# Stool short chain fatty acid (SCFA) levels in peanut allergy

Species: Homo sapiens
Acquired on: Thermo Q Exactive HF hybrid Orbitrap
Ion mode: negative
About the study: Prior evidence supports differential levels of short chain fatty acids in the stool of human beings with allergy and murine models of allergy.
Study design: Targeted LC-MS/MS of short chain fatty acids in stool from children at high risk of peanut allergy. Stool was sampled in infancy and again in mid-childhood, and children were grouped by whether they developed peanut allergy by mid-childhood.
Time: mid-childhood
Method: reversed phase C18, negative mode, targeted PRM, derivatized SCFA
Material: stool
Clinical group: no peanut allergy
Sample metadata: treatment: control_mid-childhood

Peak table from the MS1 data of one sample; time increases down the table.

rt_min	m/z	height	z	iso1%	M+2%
5.35	163.907	2.3e4	-	-	-
5.35	254.079	2.0e4	-	-	-
5.35	234.088	1.9e4	-	-	-
5.35	163.027	1.9e4	-	-	-
5.35	183.077	1.9e4	-	-	-
5.36	262.071	4.9e4	-	-	-
5.36	326.074	2.9e4	-	-	-
5.36	381.015	2.6e4	-	-	-
5.36	152.924	2.4e4	-	-	-
5.36	362.876	1.9e4	-	-	-
5.36	347.111	3.9e4	-	-	-
5.36	264.086	3.6e4	-	-	-
5.36	265.083	2.8e4	-	-	-
5.37	361.056	2.8e4	-	-	-
5.37	162.893	1.9e4	-	-	-
5.37	160.841	2.4e4	-	-	-
5.37	248.887	2.0e4	-	-	-
5.38	263.002	2.6e4	-	-	-
5.38	184.051	1.8e4	-	-	-
5.38	236.929	4.3e4	-	-	-
5.38	206.972	2.4e4	-	-	-
5.38	179.936	1.9e4	-	-	-
5.38	304.914	1.9e4	-	-	-
5.39	212.983	2.4e4	-	-	-
5.39	203.034	2.0e4	-	-	-
5.40	188.067	3.3e4	-	-	-
5.40	245.104	2.7e4	-	-	-
5.40	333.132	2.5e4	-	-	-
5.40	218.034	2.5e4	-	-	-
5.40	187.073	2.4e4	-	-	-
5.40	337.127	2.2e4	-	-	-
5.40	160.014	2.1e4	-	-	-
5.40	304.105	4.2e4	-	-	-
5.40	205.084	2.8e4	-	-	-
5.40	333.095	2.8e4	-	-	-
5.40	249.110	2.6e4	-	-	-
5.40	275.126	2.6e4	-	-	-
5.40	254.105	2.6e4	-	-	-
5.40	329.101	2.5e4	-	-	-
5.40	349.127	2.4e4	-	-	-
